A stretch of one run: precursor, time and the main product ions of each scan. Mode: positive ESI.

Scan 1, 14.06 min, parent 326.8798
80.9430 19
90.9779 100
98.9857 21
158.9405 22
158.9701 39
189.0164 23
190.9022 18
215.8931 28
222.8636 20
235.9053 18
258.8918 19
261.8940 39
264.8938 37
271.1125 21
279.9075 56
284.9117 32
286.8607 20
287.2987 33

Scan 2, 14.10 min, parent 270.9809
111.0057 10
119.9582 7
135.0036 100
143.0645 7
149.0749 8
156.0037 5
174.1186 8
176.1520 14
201.1415 8
202.9969 10
203.1133 8
212.0883 8
214.1369 5
269.0242 8
269.1848 11
270.9775 9

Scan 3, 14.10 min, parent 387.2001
74.9858 4
90.9778 8
116.9682 5
140.1420 6
147.0048 5
154.0618 5
216.9181 7
260.8878 4
299.9910 4
304.9384 4
339.3703 7
341.1970 10
342.2007 7
385.1758 4
385.2179 6
385.2598 52
385.2950 23
387.2042 100

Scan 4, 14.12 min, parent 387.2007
183.0779 7
191.0279 8
216.9287 6
229.0041 6
236.8648 6
245.0327 6
260.9550 5
278.1186 6
284.1634 11
293.8515 8
341.1932 6
341.9962 6
342.1955 6
344.2258 8
370.1175 6
385.2548 72
385.2861 21
387.2000 100

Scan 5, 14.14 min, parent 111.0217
83.0594 10
87.0042 23
88.0064 36
97.0105 100
98.1006 20
106.0142 44

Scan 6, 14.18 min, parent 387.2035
80.9474 8
93.0464 7
107.9691 6
118.0410 5
134.9995 6
216.9277 14
218.9213 5
222.0472 6
250.9778 8
255.1309 6
339.3043 5
341.1864 12
342.2001 10
351.0945 5
352.2078 7
385.2609 58
385.2953 29
387.1990 100

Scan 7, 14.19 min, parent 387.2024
80.9493 11
106.9511 5
117.9590 7
164.9275 4
170.9515 6
184.8937 6
191.0272 5
298.2943 4
332.9660 3
339.9043 4
341.1939 23
344.8645 3
345.0731 4
353.3058 6
385.2068 6
385.2560 43
385.3014 17
387.1991 100

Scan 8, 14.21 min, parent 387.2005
80.9473 5
90.9764 6
135.0028 18
162.9990 6
202.9794 5
216.9443 6
218.9290 10
226.9558 6
229.1358 6
255.0641 7
290.8731 6
303.1090 5
337.2245 7
340.9383 7
341.1989 17
341.8805 5
385.2571 93
387.1967 100

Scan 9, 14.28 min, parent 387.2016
79.9129 6
118.9692 4
135.0022 3
216.9219 4
247.0539 3
249.9111 4
252.9695 6
261.9552 5
277.1006 3
304.9842 4
318.9944 4
332.9257 3
342.2126 5
385.1644 8
385.2080 5
385.2542 42
385.2862 24
387.2014 100

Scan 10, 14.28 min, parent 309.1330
80.9484 15
82.9425 14
90.9794 7
126.9749 8
135.0041 5
138.9061 6
171.0205 8
176.0318 7
216.9013 6
242.8519 5
270.2820 9
295.1368 6
307.1850 5
309.1307 100

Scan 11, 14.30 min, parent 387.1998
80.9481 12
82.9464 4
90.9776 6
127.1533 4
143.1088 4
198.9989 4
216.9246 8
218.9326 3
260.9732 4
292.8710 4
320.9543 4
322.3197 4
340.9472 5
341.2054 26
385.1789 4
385.2581 68
385.6660 6
387.2004 100

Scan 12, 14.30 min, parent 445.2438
80.9487 5
90.9781 6
148.9411 4
172.9783 7
238.8501 6
254.2023 5
261.2425 4
273.9684 6
289.1793 4
318.0570 6
348.6763 4
389.1750 6
399.2460 11
401.2426 4
442.3227 5
443.2950 8
443.3295 6
445.2393 100

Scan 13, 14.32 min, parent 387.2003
107.9647 6
135.0049 8
175.9604 5
202.0375 6
216.9129 5
218.9293 7
227.1019 4
260.9636 6
283.0936 5
322.3332 6
322.9743 5
337.1496 5
341.2097 13
385.1448 6
385.2531 43
385.2926 24
385.3179 16
387.2043 100

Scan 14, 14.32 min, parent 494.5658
150.9965 1
158.9642 2
176.0653 2
204.9882 2
226.9563 2
270.3203 2
288.9438 2
314.0279 2
332.1936 2
336.9008 1
364.2136 2
370.9782 2
404.8858 2
426.9127 2
450.9400 2
451.0052 2
492.2916 2
494.5672 100

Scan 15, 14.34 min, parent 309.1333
80.9458 15
82.9463 12
97.1043 15
107.9665 13
140.9080 7
191.9054 9
228.1685 11
263.0067 8
281.1412 12
307.2445 15
309.1342 100

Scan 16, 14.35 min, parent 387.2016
216.1366 3
216.9276 8
242.2843 4
268.0888 5
277.0066 5
283.1545 5
285.0204 4
292.8656 4
297.1133 5
316.8838 5
320.8905 7
341.1944 6
349.2694 5
385.1864 4
385.2106 9
385.2562 36
385.2965 8
387.1997 100

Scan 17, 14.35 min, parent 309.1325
80.9232 12
106.9514 25
132.9886 9
151.1463 13
184.0584 9
226.9467 14
242.0045 8
254.9798 10
262.8753 6
267.0289 14
286.9979 5
309.1322 100

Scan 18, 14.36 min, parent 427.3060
89.0585 4
90.9787 14
108.9868 4
158.9683 12
184.0777 5
185.8900 4
211.0329 5
226.8984 4
226.9517 7
241.7607 6
242.0123 4
356.9682 8
387.8794 5
424.4838 4
425.1187 4
425.2159 5
425.2902 7
427.3058 100

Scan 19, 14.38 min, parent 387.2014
80.9454 12
82.9450 8
90.9757 5
158.9692 10
171.1057 6
216.9245 15
218.9245 9
304.9852 5
341.2061 6
341.8790 5
349.2535 6
371.2354 7
385.1041 8
385.1929 10
385.2104 9
385.2619 46
385.2860 43
387.2006 100

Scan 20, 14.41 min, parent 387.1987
80.9469 11
90.9775 5
162.9983 4
171.0183 5
216.9410 5
218.9169 9
268.9637 5
283.1519 5
320.0753 4
323.0669 7
340.9003 6
341.2010 14
342.1769 5
385.1745 6
385.2602 26
385.2935 25
385.4708 11
387.2032 100

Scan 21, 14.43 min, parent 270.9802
95.0161 8
118.9716 5
134.9796 8
135.0051 100
146.0767 10
147.0581 6
186.1086 7
202.9970 9
215.0685 13
231.0071 22
269.1385 13
269.2296 6

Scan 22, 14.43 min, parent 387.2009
80.9488 10
151.0551 9
184.8933 5
194.0295 7
216.9313 10
218.9207 9
260.9466 8
284.1107 6
298.9901 5
317.1268 6
317.9512 7
329.0952 5
341.1913 18
341.2152 14
385.0327 8
385.1553 5
385.2585 54
387.1996 100

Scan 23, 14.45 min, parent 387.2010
80.9479 18
101.0684 6
135.0062 5
136.0574 6
182.9923 7
202.9346 6
202.9971 7
216.9251 26
218.9267 5
251.0245 6
258.9614 5
283.1407 7
317.1317 6
320.8675 6
341.1969 17
385.1889 7
385.2617 69
387.2058 100

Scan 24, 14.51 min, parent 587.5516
132.9895 2
157.1221 1
203.1244 1
226.9750 1
227.0273 1
242.2687 1
247.0117 1
281.7405 1
390.8331 1
399.2366 1
451.2268 1
497.9790 1
565.8325 1
575.3276 2
583.0591 1
584.5760 2
585.3477 2
587.5521 100

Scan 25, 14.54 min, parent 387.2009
174.1052 6
205.8789 5
216.9231 8
218.9174 3
239.0254 3
269.0838 5
270.9846 6
283.1435 8
285.0986 4
310.2819 5
317.9022 4
321.1323 6
341.1912 8
356.2373 4
385.1826 5
385.2569 28
387.2014 100

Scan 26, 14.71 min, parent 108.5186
78.9952 16
83.9847 18
87.0050 54
88.0040 40
88.0469 13
89.0080 12
94.9446 15
95.9860 13
96.9914 15
97.0119 48
98.0127 61
98.9517 18
106.0163 100
107.0166 31

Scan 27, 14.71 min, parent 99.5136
74.9376 4
80.8987 3
87.0052 5
88.0051 36
89.0021 4
92.9487 8
94.9379 3
96.0110 5
97.0105 100
98.0078 10

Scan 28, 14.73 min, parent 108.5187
77.9971 6
82.0148 7
86.0056 12
87.0052 100
87.0367 4
88.0046 11
89.0111 7
90.9786 6
95.0132 6
96.0098 63
97.0082 21
98.0152 28
98.9505 5
99.0106 5
100.0147 15
103.0200 4
105.0160 9
106.0183 9

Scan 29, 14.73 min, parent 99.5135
74.9359 6
78.9794 3
79.0198 4
87.0066 21
88.0056 43
89.0032 7
90.9486 7
96.0098 19
97.0103 100
98.0095 11

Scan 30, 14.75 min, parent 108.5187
77.9998 13
86.0077 25
87.0053 100
88.0062 11
93.0084 4
95.0139 6
96.0113 100
97.0139 6
98.0145 30
99.0119 4
103.8590 3
105.0145 10
105.0349 4
106.0167 6
107.0162 6

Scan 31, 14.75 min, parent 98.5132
74.9541 5
77.9948 6
86.0085 11
87.0049 100
87.0913 7
88.0054 15
89.9449 3
90.9502 7
92.9516 5
96.0108 54
96.9829 5
97.0093 61

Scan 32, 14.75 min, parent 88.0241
77.9975 86
84.4993 44
86.0074 100
86.5058 58

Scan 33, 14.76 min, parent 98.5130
86.0081 5
86.0917 4
86.9417 4
87.0042 71
88.0005 5
89.0107 4
90.9469 6
91.0325 5
96.0107 100
97.0099 29

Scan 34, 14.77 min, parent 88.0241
78.0000 88
85.0050 42
86.0064 100

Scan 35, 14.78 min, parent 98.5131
77.9987 8
86.0070 10
87.0057 100
87.0728 3
87.1167 4
88.0264 5
88.9507 3
89.9475 3
90.9490 7
91.0091 3
95.0127 9
96.0111 99
97.0114 10

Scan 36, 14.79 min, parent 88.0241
77.9990 100
86.0065 83

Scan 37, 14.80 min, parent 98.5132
77.9985 5
86.0062 4
87.0050 87
90.9488 5
95.0154 6
96.0104 100
97.0098 7

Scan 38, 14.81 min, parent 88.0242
77.0010 12
77.9999 13
82.9985 39
86.0076 100
86.1110 21

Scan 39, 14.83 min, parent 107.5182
86.0067 63
90.0148 17
93.0240 63
95.0137 100
95.1087 11
96.0100 38
97.9585 11
98.0142 29
99.0020 14
104.0237 18

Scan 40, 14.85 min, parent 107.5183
86.0069 70
87.0044 100
88.9523 12
93.0213 62
95.0151 51
95.0303 13
95.9441 15
96.0118 35
98.0126 67
104.0216 18

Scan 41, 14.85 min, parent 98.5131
77.9982 4
86.0076 8
87.0053 100
90.0073 4
90.9487 6
95.0134 8
96.0101 91
97.0094 4

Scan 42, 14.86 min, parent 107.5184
86.0073 59
86.0293 32
87.0049 100
93.0234 22
94.9900 17
95.0129 54
96.0084 65
97.8745 10
97.9536 14
98.0143 41
99.0127 19
99.9496 20
100.9449 12
104.0388 22
105.0169 21

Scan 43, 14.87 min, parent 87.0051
77.0019 11
77.9893 15
84.0147 12
87.0046 100

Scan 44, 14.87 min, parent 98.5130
77.9992 6
86.0075 5
87.0051 98
90.9486 7
95.0131 5
96.0103 100
97.0115 4

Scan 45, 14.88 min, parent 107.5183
76.9984 12
85.0098 14
86.0064 46
87.0054 43
88.0256 18
93.0220 12
95.0123 100
96.0134 19
97.9727 12
98.0140 10
98.9487 12
98.9958 11

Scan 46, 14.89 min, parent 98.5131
86.0074 4
87.0052 100
90.9487 6
95.0149 13
96.0102 96
97.0113 4

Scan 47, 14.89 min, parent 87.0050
86.0074 84
86.0221 28
86.0810 8
86.1048 18
87.0060 100

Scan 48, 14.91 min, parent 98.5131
86.0074 5
87.0047 100
88.0041 4
90.9491 8
95.0112 4
96.0098 93
97.0098 6

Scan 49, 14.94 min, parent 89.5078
86.0065 6
87.0052 100

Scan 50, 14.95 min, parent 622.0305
206.9714 5
245.9390 7
246.9237 5
247.9342 9
266.9302 5
267.9391 5
274.9340 7
287.9502 13
289.9449 7
290.9247 5
309.9507 12
311.9458 6
331.9547 8
351.9626 9
373.9677 5
393.9715 6
411.9781 6
622.0319 100

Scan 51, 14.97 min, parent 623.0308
204.9715 32
206.9671 19
243.9358 41
245.9402 53
258.9246 18
289.9451 29
290.9380 25
292.9338 20
309.9532 32
331.9589 26
351.9657 61
393.9693 55
413.9704 19
475.9909 20
527.1093 18
540.0008 27
558.0196 52
623.0257 100

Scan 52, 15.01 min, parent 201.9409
89.9399 10
100.9458 12
114.9492 10
114.9726 78
128.9518 61
131.9738 11
133.9710 11
135.9470 22
137.9506 11
146.9566 37
153.9578 37
157.0212 15
158.9627 60
176.9736 100
177.9799 14
178.9754 11
181.9530 29
198.9297 13

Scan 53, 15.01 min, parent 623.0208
229.9216 32
244.9585 31
245.9385 51
267.9492 49
269.9383 32
274.9275 46
287.9490 36
290.9279 44
349.9642 37
365.7912 44
371.9621 36
393.9660 89
413.9762 38
413.9922 48
415.9787 33
483.5110 31
620.9171 32
623.0245 100

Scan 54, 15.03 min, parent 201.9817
74.9306 9
90.9483 17
91.9512 13
100.9477 15
103.9463 11
114.9754 78
115.9567 21
128.9524 74
132.9615 9
133.9720 11
135.9288 19
135.9501 19
146.9608 63
154.9455 10
158.9663 58
176.9300 16
176.9718 100
177.9579 20

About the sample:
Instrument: maXis
Run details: run type: pooled QC
Data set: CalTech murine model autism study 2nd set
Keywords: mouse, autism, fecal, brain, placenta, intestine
